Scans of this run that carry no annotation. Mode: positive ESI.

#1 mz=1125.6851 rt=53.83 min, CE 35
(864.4591,27)
(865.5149,30)
(995.4376,62)
(996.5796,56)
(1038.6450,35)
(1039.5828,62)
(1063.5295,24)
(1066.4966,598)
(1067.5463,999)
(1068.6118,57)
(1097.6891,40)
(1106.7383,138)
(1107.6237,260)

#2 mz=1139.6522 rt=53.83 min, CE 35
(1010.4429,49)
(1053.5420,54)
(1081.4730,999)
(1082.4807,63)
(1111.4956,28)
(1121.5405,353)
(1122.6694,27)

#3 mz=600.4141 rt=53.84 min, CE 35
(207.2281,237)
(209.2335,169)
(221.0935,449)
(222.1733,187)
(233.2376,172)
(287.1556,170)
(299.2485,177)
(319.3069,144)
(365.3103,167)
(377.3201,223)
(391.3403,255)
(419.2704,213)
(431.1293,140)
(507.3257,443)
(508.4221,579)
(543.4654,212)
(581.3849,999)
(582.3932,878)

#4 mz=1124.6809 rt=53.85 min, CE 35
(863.3805,42)
(864.4639,34)
(898.4169,22)
(899.5127,21)
(948.5580,20)
(949.5432,25)
(994.5386,98)
(995.6063,82)
(1037.5721,47)
(1038.5695,59)
(1065.5818,999)
(1066.5740,993)
(1067.5557,49)
(1095.5466,27)
(1096.5798,36)
(1105.5717,240)
(1106.6080,248)

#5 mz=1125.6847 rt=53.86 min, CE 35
(864.4241,38)
(865.3920,29)
(995.5581,51)
(996.5441,71)
(1038.5439,32)
(1039.5908,58)
(1066.5168,662)
(1067.5446,999)
(1068.6029,50)
(1096.6223,21)
(1097.6193,35)
(1106.6216,143)
(1107.5891,253)

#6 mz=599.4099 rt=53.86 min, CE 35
(209.2048,131)
(211.2008,104)
(221.1324,472)
(223.1936,178)
(263.2383,100)
(281.2591,215)
(285.2831,127)
(287.2994,104)
(389.2235,114)
(391.3397,216)
(413.3859,107)
(419.2744,222)
(431.2778,130)
(441.2094,120)
(507.3823,999)
(543.3300,175)
(563.4544,132)
(581.3239,890)

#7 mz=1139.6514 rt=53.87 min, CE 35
(1010.5400,46)
(1053.4918,40)
(1081.5200,999)
(1082.5210,84)
(1111.5497,25)
(1121.5363,405)
(1122.5846,37)

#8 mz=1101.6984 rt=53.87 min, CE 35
(339.1614,66)
(372.2032,36)
(391.0727,62)
(485.2981,233)
(486.1727,74)
(504.1597,53)
(514.3040,50)
(607.3115,112)
(647.2170,265)
(665.2604,999)
(745.4546,30)
(891.3037,52)
(892.3019,52)
(970.4880,65)
(988.5073,41)
(1043.2988,104)
(1073.4961,30)
(1083.4912,273)

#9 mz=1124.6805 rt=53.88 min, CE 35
(864.4293,33)
(899.4700,21)
(949.5620,22)
(994.6531,47)
(995.5709,83)
(1037.6504,32)
(1038.5786,57)
(1065.6436,458)
(1066.5637,999)
(1067.6564,66)
(1096.6246,39)
(1105.5801,76)
(1106.5911,271)

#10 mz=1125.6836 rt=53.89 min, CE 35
(864.4648,28)
(865.4235,22)
(995.7144,57)
(996.6072,65)
(1038.5109,37)
(1039.6257,69)
(1063.6149,22)
(1066.4893,666)
(1067.5725,999)
(1068.5967,67)
(1096.5187,29)
(1097.5551,35)
(1106.6665,158)
(1107.5804,272)

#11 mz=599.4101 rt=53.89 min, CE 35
(181.0296,77)
(195.2430,100)
(221.1288,331)
(223.1621,126)
(251.2859,117)
(261.2081,117)
(273.2885,85)
(281.2982,84)
(287.2779,82)
(299.2277,140)
(343.1901,78)
(365.2595,86)
(391.2800,156)
(419.2976,132)
(441.2722,117)
(507.2794,999)
(563.4651,187)
(581.3340,590)

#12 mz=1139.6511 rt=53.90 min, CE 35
(1010.4788,49)
(1053.5289,44)
(1081.5321,999)
(1082.5266,74)
(1111.5117,27)
(1121.5378,385)
(1122.5251,24)

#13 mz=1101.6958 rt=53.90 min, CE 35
(339.2167,113)
(356.9938,35)
(372.3351,36)
(391.2781,35)
(485.2507,155)
(486.2775,103)
(504.2717,60)
(514.2817,32)
(607.1201,124)
(632.3901,50)
(647.2660,273)
(665.2589,999)
(891.2311,51)
(892.2479,68)
(970.4178,58)
(988.3179,68)
(1043.3295,221)
(1083.4982,328)

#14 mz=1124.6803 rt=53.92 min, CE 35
(863.4100,28)
(864.4221,38)
(899.5942,20)
(949.5858,25)
(994.4813,62)
(995.5082,86)
(1037.5513,32)
(1038.6290,63)
(1065.5452,740)
(1066.5454,999)
(1067.6292,61)
(1095.4581,25)
(1096.6951,27)
(1105.5718,186)
(1106.5325,266)

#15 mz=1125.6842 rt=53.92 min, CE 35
(864.4293,24)
(865.5317,29)
(950.5786,22)
(995.5715,46)
(996.5508,81)
(1038.7671,34)
(1039.6056,65)
(1063.5645,24)
(1065.9937,80)
(1066.7686,489)
(1067.6136,999)
(1068.5552,38)
(1097.5587,45)
(1106.6523,117)
(1107.5751,308)

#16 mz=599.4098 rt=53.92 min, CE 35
(197.1455,120)
(203.2368,113)
(209.1923,102)
(221.2007,297)
(233.2004,93)
(251.2383,87)
(347.2537,93)
(355.2660,88)
(364.2821,109)
(377.3189,192)
(379.3159,89)
(391.3246,124)
(431.3476,102)
(441.0923,95)
(507.3685,999)
(543.2968,119)
(563.4413,121)
(581.3625,754)

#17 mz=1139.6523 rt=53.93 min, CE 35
(1010.4460,59)
(1053.4604,43)
(1081.4834,999)
(1082.4458,73)
(1111.5640,27)
(1121.5383,371)
(1122.5258,22)

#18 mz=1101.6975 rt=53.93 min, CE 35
(339.2919,69)
(391.2784,67)
(485.2905,223)
(486.1071,128)
(504.1478,46)
(598.1904,56)
(607.2146,132)
(619.3953,46)
(647.1519,325)
(665.3356,999)
(712.5593,37)
(891.3322,50)
(892.3954,47)
(970.5505,50)
(988.4119,63)
(1043.3279,120)
(1073.4126,45)
(1083.4844,308)

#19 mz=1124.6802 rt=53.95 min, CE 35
(864.4460,34)
(899.6025,22)
(949.6393,23)
(994.6204,44)
(995.5413,86)
(1038.6045,60)
(1065.5013,297)
(1066.5160,999)
(1067.5581,71)
(1096.5463,34)
(1105.7023,78)
(1106.5500,225)
(1107.5559,22)

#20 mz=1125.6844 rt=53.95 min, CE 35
(864.4664,30)
(865.4847,33)
(950.6366,22)
(995.5774,46)
(996.5341,86)
(1038.6525,28)
(1039.6099,71)
(1063.6846,24)
(1066.5415,514)
(1067.5721,999)
(1068.5229,49)
(1097.6467,41)
(1106.7933,122)
(1107.6282,257)

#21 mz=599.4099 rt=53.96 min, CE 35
(209.1617,104)
(221.2122,283)
(235.1349,93)
(237.2422,78)
(263.2973,87)
(273.3015,81)
(281.2854,79)
(299.0709,114)
(303.3008,80)
(377.3911,98)
(391.3363,80)
(441.2222,101)
(489.3417,112)
(507.3040,999)
(525.3677,102)
(543.3687,137)
(563.4858,122)
(581.3921,720)

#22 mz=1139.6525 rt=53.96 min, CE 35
(1010.4146,52)
(1053.5917,62)
(1081.4814,999)
(1082.5691,92)
(1111.5133,27)
(1121.4794,415)
(1122.5145,36)

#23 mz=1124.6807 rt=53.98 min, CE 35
(863.4912,27)
(864.4319,33)
(949.5376,28)
(994.5930,57)
(995.6423,85)
(1037.5464,31)
(1038.5154,56)
(1065.5867,454)
(1066.5632,999)
(1067.5635,65)
(1096.6298,38)
(1105.7444,140)
(1106.6008,235)

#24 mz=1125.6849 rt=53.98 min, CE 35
(864.5149,42)
(865.5182,25)
(899.5690,23)
(949.6799,22)
(995.5918,75)
(996.5597,70)
(1038.5736,50)
(1039.5686,49)
(1066.5153,999)
(1067.5609,856)
(1068.6815,27)
(1096.8230,27)
(1097.7317,23)
(1106.6138,230)
(1107.6067,251)

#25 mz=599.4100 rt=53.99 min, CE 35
(195.0344,70)
(207.1226,70)
(221.2468,259)
(223.1628,56)
(233.0943,91)
(289.1730,78)
(299.0914,81)
(364.2956,51)
(373.1135,68)
(377.3351,86)
(387.4385,56)
(391.3298,99)
(419.3243,53)
(441.2495,63)
(489.3456,67)
(507.2843,999)
(563.4057,113)
(581.4310,645)

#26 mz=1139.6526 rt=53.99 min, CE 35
(1010.5344,50)
(1053.4648,39)
(1081.4744,999)
(1082.5192,90)
(1111.5333,29)
(1121.5481,377)
(1122.5298,38)

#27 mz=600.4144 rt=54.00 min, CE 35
(207.0459,115)
(221.0687,296)
(222.2207,114)
(233.1421,140)
(281.2023,109)
(365.3381,134)
(377.2819,168)
(391.2761,131)
(392.2456,132)
(419.2625,89)
(442.2026,89)
(507.3331,730)
(508.3380,999)
(543.3351,96)
(563.3745,134)
(564.3168,99)
(581.3203,597)
(582.3429,895)

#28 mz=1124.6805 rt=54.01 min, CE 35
(863.5416,27)
(864.4636,29)
(898.6635,22)
(994.4983,47)
(995.5352,80)
(1037.5469,33)
(1038.7076,61)
(1065.5408,507)
(1066.5291,999)
(1067.5242,49)
(1095.6686,23)
(1096.5935,33)
(1105.5754,109)
(1106.5819,260)

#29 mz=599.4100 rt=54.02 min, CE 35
(207.1888,101)
(209.2028,79)
(221.2631,241)
(235.1218,72)
(247.1725,87)
(261.0231,74)
(281.1943,92)
(299.2728,87)
(340.7922,70)
(377.1227,73)
(391.2512,103)
(441.4108,78)
(489.4725,88)
(493.2761,76)
(507.3069,999)
(543.1123,81)
(563.3813,90)
(581.3636,640)

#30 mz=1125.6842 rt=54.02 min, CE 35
(865.4738,28)
(950.5253,22)
(995.5548,29)
(996.6187,67)
(1039.6869,62)
(1066.5315,265)
(1067.5907,999)
(1068.6370,45)
(1097.6836,44)
(1106.8173,54)
(1107.5850,243)

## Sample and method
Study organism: Spinacia oleracea
MS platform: LTQ-FT (Thermo Fisher Scientific)
This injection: cultivar: Wasesaradaakari; treatment: no film; organism: Spinacia oleracea; tissue: leaf
